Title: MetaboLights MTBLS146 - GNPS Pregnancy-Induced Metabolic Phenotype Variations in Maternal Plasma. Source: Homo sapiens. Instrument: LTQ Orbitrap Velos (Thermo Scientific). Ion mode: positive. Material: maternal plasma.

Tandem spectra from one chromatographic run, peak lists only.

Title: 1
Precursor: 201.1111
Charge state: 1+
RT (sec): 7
#Mass	rel. int.
101.087	0.05
111.076	0.26
129.090	1.00
147.100	0.07
155.074	0.02
157.092	0.03
165.135	0.03
169.008	0.14
173.128	0.03
183.089	0.96
END

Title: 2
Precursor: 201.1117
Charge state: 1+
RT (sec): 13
#Mass	rel. int.
101.114	0.04
111.108	0.29
129.083	0.99
147.062	0.07
155.017	0.03
157.004	0.03
165.192	0.03
169.006	0.15
173.094	0.04
183.117	1.00
END

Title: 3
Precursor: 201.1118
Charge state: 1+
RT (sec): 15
#Mass	rel. int.
101.124	0.05
111.090	0.30
129.067	0.98
147.067	0.07
153.125	0.03
155.029	0.03
157.018	0.03
165.150	0.02
169.032	0.17
173.077	0.03
183.112	1.00
END

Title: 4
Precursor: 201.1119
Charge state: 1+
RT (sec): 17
#Mass	rel. int.
111.093	0.30
129.113	0.97
147.093	0.08
153.137	0.02
155.038	0.03
157.037	0.02
169.003	0.15
173.155	0.04
183.087	1.00
END

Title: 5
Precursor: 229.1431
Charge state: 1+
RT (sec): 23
#Mass	rel. int.
101.139	0.03
111.111	0.07
129.102	0.39
141.173	0.05
147.086	0.43
193.150	0.12
197.146	0.03
211.117	1.00
END

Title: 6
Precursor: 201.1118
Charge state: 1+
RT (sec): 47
#Mass	rel. int.
101.120	0.05
111.130	0.27
129.102	1.00
147.118	0.06
155.033	0.03
157.010	0.02
165.145	0.02
169.016	0.16
172.979	0.03
183.100	0.93
END

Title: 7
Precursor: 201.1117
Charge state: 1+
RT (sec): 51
#Mass	rel. int.
101.106	0.04
111.104	0.31
129.101	0.99
147.095	0.08
153.113	0.03
155.046	0.03
165.178	0.03
169.004	0.17
173.046	0.04
183.110	1.00
END

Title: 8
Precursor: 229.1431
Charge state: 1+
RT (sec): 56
#Mass	rel. int.
111.090	0.06
129.101	0.35
147.078	0.42
193.115	0.12
197.071	0.03
211.154	1.00
END

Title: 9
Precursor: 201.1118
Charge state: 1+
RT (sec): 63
#Mass	rel. int.
101.131	0.04
111.104	0.29
129.104	0.98
147.102	0.08
155.112	0.02
157.123	0.02
165.158	0.02
169.015	0.14
173.122	0.03
183.108	1.00
END

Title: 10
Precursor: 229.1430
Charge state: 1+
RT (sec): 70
#Mass	rel. int.
111.110	0.07
129.102	0.33
141.176	0.04
147.082	0.42
193.141	0.11
197.007	0.02
211.110	1.00
END

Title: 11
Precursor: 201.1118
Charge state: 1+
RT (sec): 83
#Mass	rel. int.
101.114	0.05
111.118	0.29
129.096	1.00
147.079	0.07
153.130	0.02
155.128	0.02
165.117	0.03
169.015	0.10
173.076	0.03
183.101	1.00
END

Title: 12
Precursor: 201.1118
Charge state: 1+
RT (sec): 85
#Mass	rel. int.
111.077	0.28
129.046	1.00
147.154	0.06
155.026	0.03
156.954	0.02
165.088	0.02
169.024	0.12
172.988	0.03
183.046	0.96
END

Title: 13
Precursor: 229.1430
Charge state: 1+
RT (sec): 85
#Mass	rel. int.
83.119	0.05
101.090	0.03
111.059	0.07
129.101	0.35
141.064	0.04
147.076	0.44
193.122	0.12
211.101	1.00
211.752	0.03
END

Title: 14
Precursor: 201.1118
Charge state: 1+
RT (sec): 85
#Mass	rel. int.
101.077	0.04
111.073	0.28
129.035	0.99
147.060	0.07
155.091	0.02
169.014	0.11
173.068	0.02
183.071	1.00
END

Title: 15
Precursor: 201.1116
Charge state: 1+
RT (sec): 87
#Mass	rel. int.
101.123	0.05
111.090	0.27
129.083	1.00
147.064	0.06
155.011	0.03
157.016	0.02
165.120	0.02
169.022	0.10
173.084	0.02
183.100	0.97
END

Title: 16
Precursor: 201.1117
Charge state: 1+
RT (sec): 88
#Mass	rel. int.
111.068	0.28
129.063	1.00
147.022	0.07
153.070	0.02
154.981	0.04
165.155	0.02
168.973	0.10
173.056	0.03
183.067	0.99
END

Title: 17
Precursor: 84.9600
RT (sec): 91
#Mass	rel. int.
57.044	1.00
66.060	0.11
67.088	0.50
73.094	0.06
END

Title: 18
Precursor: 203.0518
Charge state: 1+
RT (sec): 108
#Mass	rel. int.
81.029	0.30
83.046	0.30
129.142	0.26
130.052	0.05
143.053	1.00
144.156	0.03
157.102	0.06
159.159	0.04
160.051	0.03
167.213	0.03
173.121	0.03
185.038	0.30
END

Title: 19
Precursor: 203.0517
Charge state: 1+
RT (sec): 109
#Mass	rel. int.
81.004	0.07
83.011	0.13
113.099	0.03
121.010	0.03
143.039	1.00
145.986	0.05
172.955	0.02
185.127	0.18
END

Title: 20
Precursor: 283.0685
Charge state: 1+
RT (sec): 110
#Mass	rel. int.
140.887	0.04
152.931	0.39
164.938	0.02
214.916	0.17
217.110	0.14
219.118	0.12
222.892	0.07
224.843	0.12
239.057	1.00
240.094	0.06
244.932	0.11
247.049	0.07
251.181	0.03
253.126	0.03
264.999	0.02
END

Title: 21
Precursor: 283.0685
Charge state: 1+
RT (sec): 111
#Mass	rel. int.
140.953	0.05
152.957	0.39
157.141	0.03
165.000	0.04
214.851	0.17
217.131	0.19
219.100	0.12
223.026	0.07
224.921	0.09
239.102	1.00
240.276	0.06
244.963	0.08
247.029	0.04
251.140	0.03
253.203	0.03
265.274	0.03
END

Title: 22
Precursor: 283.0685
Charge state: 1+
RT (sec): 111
#Mass	rel. int.
141.109	0.04
152.943	0.40
157.149	0.03
214.862	0.08
217.046	0.12
219.203	0.15
223.002	0.08
224.922	0.10
239.092	1.00
240.113	0.08
245.028	0.03
246.949	0.07
251.145	0.04
265.286	0.05
END

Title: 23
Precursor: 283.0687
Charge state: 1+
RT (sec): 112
#Mass	rel. int.
140.936	0.04
152.930	0.36
164.924	0.04
206.956	0.02
214.902	0.13
217.184	0.16
218.275	0.03
219.174	0.11
222.879	0.11
225.031	0.11
237.123	0.05
239.114	1.00
240.096	0.05
245.044	0.08
246.940	0.06
251.081	0.04
END

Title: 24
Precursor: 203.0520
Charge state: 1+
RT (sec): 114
#Mass	rel. int.
89.949	0.04
93.121	0.02
143.167	0.84
160.107	0.05
175.208	0.10
185.075	1.00
END

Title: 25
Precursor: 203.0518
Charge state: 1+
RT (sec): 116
#Mass	rel. int.
83.056	0.05
88.085	0.66
91.032	0.02
105.096	0.02
113.151	0.09
116.095	0.45
133.124	0.36
143.046	0.41
158.162	1.00
160.985	0.03
172.202	0.89
185.103	0.31
END

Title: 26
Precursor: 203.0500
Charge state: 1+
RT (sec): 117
#Mass	rel. int.
113.146	0.03
115.104	0.18
116.063	0.44
133.049	0.43
143.056	0.18
159.177	0.03
172.079	1.00
174.910	0.07
185.098	0.22
END

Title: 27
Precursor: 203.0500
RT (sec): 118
#Mass	rel. int.
100.134	0.14
115.144	0.19
116.089	0.48
125.121	0.06
133.143	0.43
143.140	0.16
158.195	0.65
172.149	1.00
END

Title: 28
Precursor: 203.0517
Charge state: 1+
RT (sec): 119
#Mass	rel. int.
88.089	0.24
100.105	0.22
115.079	0.22
116.133	0.39
125.139	0.14
133.166	0.29
143.044	0.20
144.056	0.03
158.113	0.61
160.150	0.02
172.094	1.00
185.192	0.20
186.140	0.06
END

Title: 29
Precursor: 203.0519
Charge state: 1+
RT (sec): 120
#Mass	rel. int.
98.122	0.02
100.106	0.40
116.153	0.41
133.078	0.44
143.110	0.25
158.135	0.53
172.118	1.00
175.199	0.06
185.173	0.36
186.212	0.04
END

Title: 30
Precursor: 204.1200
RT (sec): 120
#Mass	rel. int.
60.081	0.14
85.073	1.00
144.141	0.07
145.069	0.83
END

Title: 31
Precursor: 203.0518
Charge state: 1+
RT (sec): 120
#Mass	rel. int.
83.049	0.04
116.104	0.55
125.113	0.10
129.092	0.03
143.064	0.42
157.076	0.03
158.153	0.57
159.144	0.08
172.100	1.00
185.164	0.49
END

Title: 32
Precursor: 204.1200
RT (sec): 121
#Mass	rel. int.
60.082	0.12
85.055	1.00
144.130	0.07
145.053	0.84
END

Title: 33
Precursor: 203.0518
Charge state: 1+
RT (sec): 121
#Mass	rel. int.
70.102	0.15
81.013	0.03
83.049	0.17
113.131	0.11
126.054	0.27
128.107	0.02
130.145	0.07
133.178	0.38
143.096	0.86
144.124	0.04
160.070	0.04
172.094	0.86
175.176	0.04
185.095	1.00
186.198	0.16
END

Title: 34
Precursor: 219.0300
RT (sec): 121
#Mass	rel. int.
83.067	1.00
91.103	0.33
99.042	0.02
132.106	0.03
150.829	0.17
156.142	0.04
159.064	0.65
173.014	0.15
174.201	0.08
175.159	0.18
177.143	0.14
191.222	0.02
196.032	0.02
201.145	0.10
202.094	0.05
END

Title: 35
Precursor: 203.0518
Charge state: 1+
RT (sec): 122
#Mass	rel. int.
82.956	0.02
100.111	0.19
113.017	0.06
115.131	0.20
116.140	0.19
126.114	0.02
143.023	0.83
158.166	0.30
159.085	0.04
167.164	0.09
172.183	1.00
175.144	0.03
183.030	0.02
185.059	0.47
186.113	0.03
END

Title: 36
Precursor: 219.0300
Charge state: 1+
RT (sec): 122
#Mass	rel. int.
81.021	0.03
82.953	1.00
90.974	0.25
130.090	0.03
148.071	0.02
150.968	0.16
159.033	0.85
161.054	0.02
173.075	0.16
175.197	0.06
177.140	0.08
187.235	0.06
189.074	0.03
191.084	0.02
202.095	0.04
203.098	0.08
203.767	0.03
END

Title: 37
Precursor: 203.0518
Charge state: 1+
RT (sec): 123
#Mass	rel. int.
81.026	0.08
83.009	0.06
113.123	0.18
115.148	0.17
116.123	0.63
120.158	0.03
125.143	0.13
126.147	0.22
133.057	0.60
143.044	0.96
150.125	0.02
157.029	0.03
158.162	1.00
160.029	0.03
161.164	0.16
166.977	0.03
174.980	0.04
185.093	0.74
186.193	0.12
188.073	0.07
END

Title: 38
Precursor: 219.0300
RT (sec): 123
#Mass	rel. int.
81.071	0.04
82.922	1.00
91.064	0.16
151.027	0.18
157.986	0.03
159.124	0.80
161.102	0.06
173.091	0.06
176.148	0.07
177.152	0.06
180.883	0.02
187.099	0.03
191.227	0.05
201.217	0.04
201.996	0.06
203.210	0.04
203.993	0.02
END

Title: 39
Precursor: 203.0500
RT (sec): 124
#Mass	rel. int.
83.094	0.08
100.140	0.14
113.109	0.13
124.975	0.13
126.126	0.14
133.168	0.29
143.093	0.75
158.099	0.52
159.133	0.11
160.148	0.02
172.079	1.00
175.078	0.03
185.075	0.50
186.130	0.11
187.032	0.07
END

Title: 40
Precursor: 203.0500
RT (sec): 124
#Mass	rel. int.
113.119	0.11
115.113	0.27
126.154	0.07
133.118	0.23
141.070	0.03
143.025	1.00
159.034	0.02
161.201	0.03
185.104	0.50
END

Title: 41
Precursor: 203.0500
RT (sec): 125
#Mass	rel. int.
70.947	0.03
83.082	0.15
88.100	0.22
98.100	0.05
114.082	0.04
116.145	0.67
125.159	0.13
126.094	0.08
131.154	0.04
132.086	0.06
135.062	0.04
143.128	1.00
144.001	0.03
144.949	0.03
147.074	0.03
158.159	0.61
159.128	0.02
159.949	0.03
167.190	0.03
172.132	0.74
172.876	0.04
185.059	0.59
END

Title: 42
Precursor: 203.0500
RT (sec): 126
#Mass	rel. int.
113.104	0.12
114.118	0.08
115.130	0.16
116.091	0.45
126.141	0.23
129.937	0.02
143.101	1.00
144.025	0.04
158.132	0.51
161.204	0.06
171.111	0.06
172.201	0.85
173.119	0.03
175.003	0.03
185.184	0.86
186.123	0.10
END

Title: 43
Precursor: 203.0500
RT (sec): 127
#Mass	rel. int.
113.085	0.06
115.155	0.26
117.109	0.02
126.130	0.18
128.057	0.02
131.986	0.08
133.122	0.15
143.180	1.00
147.134	0.02
158.113	0.48
159.075	0.06
172.150	0.98
175.157	0.03
185.155	0.56
186.147	0.09
188.127	0.05
END

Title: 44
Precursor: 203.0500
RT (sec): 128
#Mass	rel. int.
70.085	0.07
102.129	0.06
116.148	0.59
130.163	0.03
133.142	0.21
143.164	1.00
159.195	0.04
160.131	0.07
171.094	0.06
172.182	0.53
174.934	0.04
185.187	0.94
186.202	0.02
186.836	0.06
188.157	0.05
END

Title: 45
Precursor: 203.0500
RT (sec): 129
#Mass	rel. int.
113.090	0.10
115.109	0.13
129.141	0.05
133.128	0.21
143.158	0.74
158.165	0.85
167.067	0.05
172.110	0.92
185.145	1.00
END

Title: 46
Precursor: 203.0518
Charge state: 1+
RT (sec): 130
#Mass	rel. int.
83.041	0.04
113.112	0.06
116.150	0.47
119.136	0.05
126.129	0.29
130.072	0.02
143.098	1.00
147.189	0.14
149.875	0.02
160.129	0.03
172.136	0.74
175.121	0.10
185.114	1.00
186.122	0.13
END

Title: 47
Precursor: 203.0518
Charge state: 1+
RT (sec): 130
#Mass	rel. int.
111.131	0.06
116.113	0.37
143.030	0.54
157.069	0.03
158.162	1.00
159.119	0.02
161.155	0.07
172.125	0.82
175.134	0.12
185.064	0.95
186.087	0.13
END

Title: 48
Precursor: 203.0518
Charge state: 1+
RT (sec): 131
#Mass	rel. int.
70.031	0.06
105.064	0.03
113.079	0.06
116.148	0.24
117.023	0.06
126.147	0.20
129.105	0.05
130.082	0.06
143.118	0.68
144.001	0.06
147.065	0.08
172.107	1.00
175.115	0.15
175.880	0.07
184.217	0.03
185.114	0.89
186.143	0.12
188.135	0.06
END

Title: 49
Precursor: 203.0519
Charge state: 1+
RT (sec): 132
#Mass	rel. int.
70.030	0.06
100.063	0.54
113.009	0.04
114.108	0.03
116.135	0.37
126.103	0.17
128.116	0.18
133.175	0.32
143.072	0.80
146.049	0.03
157.041	0.04
158.179	0.80
160.157	0.06
167.187	0.10
172.135	1.00
173.078	0.03
175.069	0.18
185.113	0.88
186.131	0.11
END

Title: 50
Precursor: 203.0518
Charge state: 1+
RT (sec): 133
#Mass	rel. int.
100.120	1.00
115.919	0.58
121.086	0.09
125.167	0.43
125.999	0.20
133.137	0.35
143.109	0.76
144.122	0.03
146.097	0.05
155.078	0.05
158.208	0.61
160.059	0.03
171.107	0.03
172.081	0.58
174.053	0.02
175.149	0.09
185.175	0.81
186.117	0.29
END

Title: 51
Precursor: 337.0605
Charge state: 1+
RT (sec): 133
#Mass	rel. int.
132.063	0.07
138.108	0.07
146.161	0.05
160.073	0.03
175.082	0.21
178.155	0.05
189.122	0.02
203.119	1.00
204.048	0.72
213.084	0.02
217.116	0.65
221.114	0.12
233.111	0.20
235.089	0.03
247.124	0.88
261.094	0.02
275.141	0.06
278.182	0.02
279.151	0.63
291.134	0.11
293.164	0.10
319.176	0.02
END
